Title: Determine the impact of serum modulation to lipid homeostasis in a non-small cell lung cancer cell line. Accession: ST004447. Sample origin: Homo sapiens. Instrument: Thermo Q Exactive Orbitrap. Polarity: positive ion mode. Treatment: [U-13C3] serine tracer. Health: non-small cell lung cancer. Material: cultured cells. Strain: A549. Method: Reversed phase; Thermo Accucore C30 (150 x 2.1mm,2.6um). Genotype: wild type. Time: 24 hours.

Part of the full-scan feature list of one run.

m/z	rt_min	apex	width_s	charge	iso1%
644.492	17.45	1.2e5	3	-	-
964.710	17.45	9.5e4	4	-	-
796.504	17.45	4.1e5	8	1	61
717.527	17.45	3.5e5	6	2	86
717.561	17.45	3.2e5	24	-	-
944.635	17.45	2.1e5	7	1	62
1092.331	17.45	1.5e5	6	-	-
273.339	17.45	1.5e5	9	-	-
275.257	17.45	1.1e5	4	-	-
727.037	17.46	5.3e5	6	1	69
544.456	17.46	3.4e5	9	-	-
687.200	17.46	2.2e5	27	-	-
572.326	17.46	2.0e5	63	-	-
925.268	17.46	1.9e5	7	-	-
454.336	17.46	1.5e5	85	-	-
716.511	17.46	1.3e5	12	-	-
1083.800	17.46	1.2e5	3	-	-
333.298	17.46	1.1e5	2	-	-
249.132	17.46	9.6e4	6	-	-
676.525	17.47	4.5e5	10	1	41
822.585	17.47	3.9e5	15	-	-
786.475	17.47	2.8e5	5	-	-
494.475	17.47	1.7e5	27	-	-
429.372	17.47	1.4e5	12	-	-
568.533	17.48	7.2e5	6	1	43
786.538	17.48	2.8e5	6	1	52
762.529	17.48	1.9e5	5	-	-
729.020	17.48	1.7e5	6	-	-
666.638	17.48	1.4e5	7	-	-
731.039	17.49	6.2e5	6	-	-
740.044	17.49	3.1e5	4	2	146
792.548	17.49	2.7e5	4	-	-
1092.808	17.49	2.1e5	6	2	130
759.334	17.49	2.0e5	8	-	-
630.330	17.49	1.5e5	18	-	-
594.160	17.49	1.5e5	26	-	-
443.339	17.49	1.4e5	9	-	-
704.211	17.49	1.4e5	7	-	-
271.311	17.50	4.5e5	5	-	-
559.423	17.50	3.2e5	15	-	-
1249.074	17.50	2.6e5	5	1	65
816.536	17.50	2.1e5	3	-	-
1107.295	17.50	2.1e5	6	2	153
1082.319	17.50	2.0e5	3	-	-
654.601	17.50	1.5e5	6	-	-
281.050	17.50	1.5e5	70	-	-
372.318	17.50	1.5e5	19	-	-
367.268	17.50	1.4e5	7	-	-
1095.291	17.50	1.3e5	4	-	-
761.218	17.50	1.3e5	5	-	-
821.586	17.51	7.2e5	27	-	-
542.540	17.51	5.9e5	6	-	-
742.026	17.51	4.3e5	6	-	-
1271.056	17.51	2.7e5	4	1	84
781.052	17.51	2.3e5	7	-	-
971.653	17.51	2.2e5	11	-	-
594.484	17.51	1.9e5	5	-	-
581.502	17.51	1.7e5	5	-	-
556.441	17.51	1.4e5	10	-	-
496.273	17.51	1.3e5	5	-	-
406.137	17.51	9.2e4	6	-	-
737.566	17.52	2.5e5	16	-	-
1095.326	17.52	2.4e5	5	2	101
908.236	17.52	1.3e5	3	-	-
528.373	17.52	9.9e4	3	-	-
1297.072	17.53	6.5e5	5	1	74
794.259	17.53	3.5e5	6	-	-
729.056	17.53	3.5e5	10	2	121
507.525	17.53	3.1e5	6	-	-
758.284	17.53	2.7e5	9	-	-
1096.305	17.53	2.5e5	6	2	106
732.302	17.53	1.9e5	7	-	-
695.460	17.53	1.9e5	7	-	-
732.758	17.53	1.7e5	4	-	-
1038.804	17.53	1.7e5	7	-	-
732.044	17.53	1.4e5	3	-	-
338.144	17.53	1.3e5	38	-	-
777.230	17.53	1.3e5	3	-	-
1269.096	17.53	1.2e5	3	-	-
755.036	17.54	7.2e5	6	1	39
1275.091	17.54	6.4e5	5	1	82
811.286	17.54	5.2e5	9	1	42
493.471	17.54	4.9e5	44	-	-
524.529	17.54	3.8e5	7	-	-
970.650	17.54	3.7e5	10	-	-
1105.815	17.54	2.0e5	4	2	176
737.636	17.54	1.8e5	7	-	-
521.502	17.54	1.8e5	10	-	-
822.520	17.55	7.0e5	11	-	-
1120.304	17.55	5.7e5	4	2	98
1109.314	17.55	5.6e5	5	2	139
812.492	17.55	4.2e5	7	1	61
596.166	17.55	2.3e5	14	-	-
824.527	17.55	1.5e5	6	-	-
245.246	17.56	3.9e5	16	-	-
661.525	17.56	2.5e5	7	-	-
745.045	17.56	2.2e5	6	-	-
244.279	17.56	1.7e5	16	-	-
732.828	17.56	1.6e5	2	-	-
732.024	17.56	1.1e5	5	-	-
786.502	17.57	5.2e5	6	1	40
704.521	17.57	2.4e5	4	-	-
839.629	17.57	2.3e5	5	-	-
904.587	17.57	2.2e5	8	-	-
518.492	17.57	2.1e5	7	-	-
761.629	17.57	2.0e5	5	-	-
742.309	17.57	1.2e5	5	-	-
245.249	17.57	1.1e5	7	-	-
816.550	17.58	2.2e5	7	-	-
839.512	17.58	2.1e5	11	-	-
1119.827	17.58	1.8e5	3	-	-
716.513	17.58	1.7e5	3	-	-
741.652	17.58	1.6e5	8	-	-
1122.320	17.59	4.2e5	6	2	106
623.501	17.59	4.1e5	7	1	46
793.544	17.59	3.6e5	7	-	-
1133.312	17.59	2.9e5	7	2	126
536.502	17.59	2.6e5	6	-	-
996.664	17.59	2.1e5	5	-	-
519.138	17.59	1.6e5	6	-	-
716.557	17.60	6.3e5	27	-	-
707.585	17.60	5.5e5	3	-	-
1158.824	17.60	5.0e5	6	1	109
522.596	17.60	4.6e5	11	1	51
780.044	17.60	4.5e5	6	-	-
768.042	17.60	4.3e5	10	-	-
823.525	17.60	3.8e5	17	-	-
664.489	17.60	3.0e5	7	1	61
710.509	17.60	2.3e5	7	-	-
1161.845	17.60	2.0e5	5	-	-
462.352	17.60	9.5e4	6	-	-
1145.313	17.61	3.8e5	6	2	93
649.516	17.61	3.2e5	7	-	-
544.456	17.61	1.9e5	10	-	-
367.268	17.61	1.4e5	3	-	-
204.252	17.61	1.4e5	6	-	-
798.590	17.62	3.0e5	12	-	-
872.535	17.62	2.9e5	8	-	-
666.496	17.62	2.5e5	5	-	-
928.589	17.62	2.2e5	6	-	-
512.414	17.62	1.7e5	10	-	-
249.132	17.62	1.0e5	16	-	-
1160.334	17.63	5.1e5	11	2	78
753.561	17.63	4.4e5	12	-	-
1158.321	17.63	3.6e5	9	-	-
682.560	17.63	3.1e5	6	1	40
1170.825	17.63	2.3e5	10	2	169
715.545	17.63	2.0e5	16	-	-
862.508	17.63	1.8e5	3	-	-
758.055	17.63	1.7e5	11	-	-
779.541	17.63	4.9e5	11	-	-
1135.830	17.63	3.9e5	10	2	68
1183.831	17.63	3.2e5	7	2	107
751.570	17.63	3.0e5	9	-	-
204.921	17.63	2.8e5	9	-	-
818.562	17.63	2.6e5	7	-	-
1149.338	17.63	1.9e5	5	-	-
781.050	17.63	1.9e5	4	-	-
1021.668	17.63	1.3e5	3	-	-
221.635	17.63	1.2e5	18	-	-
812.517	17.64	3.1e5	6	1	54
372.099	17.64	1.7e5	8	-	-
299.200	17.64	9.9e4	6	-	-
821.525	17.65	5.9e5	9	-	-
1159.327	17.65	5.2e5	11	-	-
807.069	17.65	3.8e5	6	-	-
1185.342	17.65	3.0e5	9	2	116
832.237	17.65	2.5e5	14	-	-
749.294	17.65	1.9e5	4	-	-
343.294	17.65	1.8e5	43	-	-
818.058	17.65	1.1e5	3	-	-
617.465	17.66	2.7e5	9	-	-
798.528	17.66	2.1e5	9	-	-
1196.336	17.66	1.9e5	5	2	141
788.554	17.66	1.7e5	6	-	-
612.163	17.66	1.3e5	4	-	-
789.537	17.66	1.3e5	6	-	-
1000.283	17.66	1.2e5	7	-	-
793.050	17.67	4.2e5	9	-	-
552.271	17.67	1.7e5	6	-	-
1210.351	17.67	1.6e5	5	-	-
497.258	17.67	1.1e5	4	-	-
778.571	17.68	6.0e5	18	1	40
848.628	17.68	3.4e5	15	-	-
1184.838	17.68	2.2e5	9	-	-
772.513	17.68	2.2e5	5	-	-
763.581	17.68	1.2e5	4	-	-
581.491	17.69	7.1e5	6	1	38
742.571	17.69	3.9e5	12	-	-
819.572	17.69	2.2e5	7	-	-
757.541	17.69	2.0e5	3	-	-
793.311	17.69	1.9e5	6	-	-
438.305	17.69	9.9e4	7	-	-
846.538	17.70	7.2e5	8	1	57
752.522	17.70	6.0e5	5	-	-
468.388	17.70	1.7e5	20	-	-
275.257	17.70	1.5e5	16	-	-
372.318	17.70	1.4e5	27	-	-
636.496	17.70	1.3e5	3	-	-
729.561	17.70	1.2e5	3	-	-
702.542	17.71	5.1e5	17	-	-
1109.316	17.71	1.9e5	3	-	-
688.197	17.71	1.2e5	4	-	-
482.265	17.71	1.2e5	4	-	-
795.068	17.72	5.0e5	7	-	-
712.487	17.72	3.8e5	6	-	-
790.586	17.72	2.6e5	10	-	-
772.577	17.72	1.7e5	6	-	-
846.598	17.73	5.1e5	7	1	58
1173.845	17.73	2.4e5	11	-	-
838.611	17.73	2.4e5	5	-	-
806.060	17.73	2.3e5	7	-	-
1123.828	17.73	2.1e5	12	-	-
607.507	17.73	1.9e5	7	-	-
596.221	17.73	1.0e5	7	-	-
499.366	17.73	9.1e4	9	-	-
737.587	17.74	2.5e5	11	-	-
732.340	17.74	1.2e5	3	-	-
470.259	17.74	1.1e5	5	-	-
505.508	17.74	1.1e5	6	-	-
549.486	17.75	7.3e5	8	1	42
880.589	17.75	6.3e5	7	1	64
892.296	17.75	3.4e5	8	1	86
839.550	17.75	2.0e5	12	-	-
714.493	17.75	1.9e5	3	-	-
996.666	17.75	1.9e5	8	-	-
512.378	17.75	1.8e5	6	-	-
245.249	17.75	1.2e5	4	-	-
547.398	17.75	9.4e4	5	-	-
886.619	17.76	2.6e5	14	-	-
772.516	17.76	2.0e5	5	-	-
415.036	17.76	1.6e5	15	-	-
556.441	17.76	1.4e5	11	-	-
557.407	17.76	1.2e5	13	-	-
770.060	17.77	4.9e5	9	-	-
848.536	17.77	3.3e5	16	1	63
417.729	17.77	2.3e5	8	-	-
777.233	17.77	1.6e5	17	-	-
590.228	17.77	1.6e5	16	-	-
598.628	17.77	1.5e5	7	-	-
736.583	17.78	4.1e5	9	-	-
630.331	17.78	2.0e5	36	-	-
894.294	17.78	1.9e5	10	-	-
758.790	17.78	1.3e5	5	-	-
222.430	17.78	1.0e5	11	-	-
738.501	17.79	7.5e5	7	1	40
222.427	17.79	2.5e5	19	-	-
779.579	17.79	2.4e5	10	-	-
728.559	17.79	2.2e5	10	-	-
468.389	17.79	1.5e5	11	-	-
674.504	17.80	5.9e5	62	-	-
714.541	17.80	5.0e5	11	1	62
489.054	17.80	1.5e5	8	-	-
999.288	17.80	1.4e5	12	-	-
662.510	17.80	1.2e5	9	-	-
519.138	17.80	1.1e5	6	-	-
762.409	17.81	3.2e5	51	-	-
579.123	17.81	1.7e5	14	-	-
1076.302	17.81	1.3e5	3	-	-
541.290	17.81	1.0e5	5	-	-
285.009	17.81	1.0e5	4	-	-
686.181	17.81	9.1e4	7	-	-
577.125	17.81	5.6e5	9	-	-
696.475	17.81	2.6e5	6	-	-
850.248	17.81	2.2e5	6	-	-
503.106	17.81	1.5e5	10	-	-
600.467	17.81	1.3e5	7	-	-
319.283	17.81	1.1e5	7	-	-
481.156	17.81	9.4e4	4	-	-
355.069	17.82	7.7e5	32	1	31
415.126	17.82	2.7e5	19	-	-
623.385	17.82	1.4e5	3	-	-
931.528	17.82	1.2e5	5	-	-
688.198	17.82	1.2e5	5	-	-
268.977	17.82	1.1e5	3	-	-
427.392	17.83	2.7e5	5	-	-
779.540	17.83	1.9e5	8	-	-
888.441	17.83	1.3e5	11	-	-
925.268	17.83	1.1e5	7	-	-
444.419	17.84	6.1e5	7	1	33
791.526	17.84	2.9e5	6	-	-
788.293	17.84	2.7e5	5	-	-
578.125	17.84	2.1e5	14	-	-
783.069	17.84	1.9e5	15	-	-
805.323	17.85	4.7e5	4	1	33
409.382	17.85	3.3e5	5	-	-
930.603	17.85	2.7e5	6	-	-
724.527	17.86	8.1e5	7	-	-
910.630	17.86	7.2e5	9	1	75
764.533	17.86	1.8e5	4	-	-
759.335	17.86	1.6e5	11	-	-
874.552	17.86	1.5e5	13	-	-
658.525	17.86	1.1e5	3	-	-
333.299	17.86	1.1e5	7	-	-
241.101	17.86	1.0e5	7	-	-
399.250	17.86	1.0e5	6	-	-
716.555	17.87	5.7e5	5	-	-
822.540	17.87	4.5e5	21	-	-
762.599	17.87	2.7e5	7	1	52
804.490	17.87	2.6e5	6	-	-
726.534	17.87	2.2e5	7	-	-
607.390	17.87	1.1e5	3	-	-
812.556	17.88	2.4e5	5	1	59
741.561	17.88	2.3e5	9	-	-
322.175	17.88	9.6e4	5	-	-
908.237	17.89	5.4e5	16	1	83
810.499	17.89	4.1e5	8	1	56
550.628	17.89	1.5e5	2	-	-
805.574	17.89	1.4e5	9	-	-
726.561	17.89	9.9e4	3	-	-
250.037	17.89	9.5e4	4	-	-
620.564	17.90	6.2e5	7	1	53
846.598	17.90	5.7e5	10	-	-
638.606	17.90	2.9e5	10	1	49
823.541	17.90	2.2e5	13	-	-
842.566	17.90	1.8e5	14	-	-
781.051	17.90	1.7e5	7	-	-
357.066	17.90	1.5e5	20	-	-
556.441	17.90	1.4e5	7	-	-
814.535	17.90	1.3e5	5	-	-
814.559	17.91	2.2e5	4	-	-
838.608	17.92	3.1e5	14	-	-
505.508	17.92	1.1e5	3	-	-
531.407	17.93	1.1e5	13	-	-
799.591	17.94	2.3e5	10	-	-
524.502	17.94	2.0e5	5	-	-
281.050	17.94	1.8e5	42	-	-
550.217	17.94	1.6e5	12	-	-
688.200	17.94	1.6e5	5	-	-
596.326	17.94	1.2e5	9	-	-
739.571	17.95	3.5e5	6	-	-
506.492	17.95	1.7e5	7	-	-
556.172	17.95	1.6e5	17	-	-
685.436	17.95	1.5e5	7	-	-
787.518	17.95	1.3e5	13	-	-
838.569	17.95	1.2e5	4	-	-
763.414	17.95	1.0e5	7	-	-
240.231	17.95	1.0e5	6	-	-
480.156	17.96	3.5e5	39	-	-
603.534	17.96	3.2e5	9	1	40
348.201	17.96	2.2e5	14	-	-
788.541	17.96	1.8e5	8	-	-
872.556	17.96	1.5e5	11	1	81
341.099	17.96	1.5e5	6	-	-
319.283	17.96	1.2e5	13	-	-
762.526	17.97	6.9e5	10	1	61
880.590	17.97	4.2e5	7	1	59
702.588	17.97	2.1e5	3	-	-
371.326	17.97	1.6e5	43	-	-
343.295	17.97	1.5e5	18	-	-
839.512	17.97	1.4e5	6	-	-
496.274	17.97	1.3e5	13	-	-
503.106	17.97	1.0e5	5	-	-
936.646	17.97	9.9e4	3	-	-
630.509	17.98	2.7e5	5	1	46
509.503	17.98	2.1e5	17	-	-
373.097	17.98	1.8e5	24	-	-
789.544	17.98	1.5e5	9	-	-
686.510	17.98	1.5e5	4	-	-
269.189	17.98	1.4e5	15	-	-
778.231	17.98	1.4e5	9	-	-
796.074	17.98	1.3e5	9	-	-
223.063	17.99	4.7e5	35	-	-
713.527	17.99	2.6e5	14	-	-
322.077	17.99	2.2e5	39	-	-
360.323	17.99	2.1e5	18	-	-
786.501	17.99	2.0e5	4	-	-
763.559	17.99	1.9e5	17	2	103
742.311	17.99	1.8e5	8	-	-
836.537	17.99	1.6e5	14	-	-
654.639	17.99	1.4e5	6	-	-
366.372	17.99	1.4e5	5	-	-
248.058	17.99	1.3e5	14	-	-
355.367	17.99	1.3e5	3	-	-
670.185	17.99	1.3e5	3	-	-
694.328	17.99	1.2e5	4	-	-
254.160	17.99	1.1e5	11	-	-
1341.588	18.00	7.2e5	3	1	52
837.534	18.00	3.1e5	11	-	-
389.111	18.00	2.9e5	10	-	-
705.561	18.00	2.4e5	8	-	-
232.075	18.00	2.2e5	26	-	-
826.508	18.00	1.9e5	13	-	-
698.264	18.00	1.9e5	3	-	-
864.523	18.00	1.9e5	17	1	77
315.195	18.00	1.8e5	28	-	-
285.184	18.00	1.6e5	12	-	-
838.509	18.00	1.5e5	6	-	-
761.541	18.00	1.5e5	4	-	-
391.283	18.00	1.4e5	8	-	-
528.374	18.00	1.3e5	5	-	-
379.237	18.00	4.9e5	32	1	39
768.588	18.00	4.7e5	6	-	-
705.364	18.00	4.4e5	4	1	37
750.579	18.00	3.8e5	9	-	-
297.082	18.00	3.6e5	39	-	-
279.158	18.00	2.6e5	17	-	-
299.200	18.00	2.3e5	8	-	-
777.069	18.00	2.1e5	6	-	-
849.272	18.00	1.7e5	7	-	-
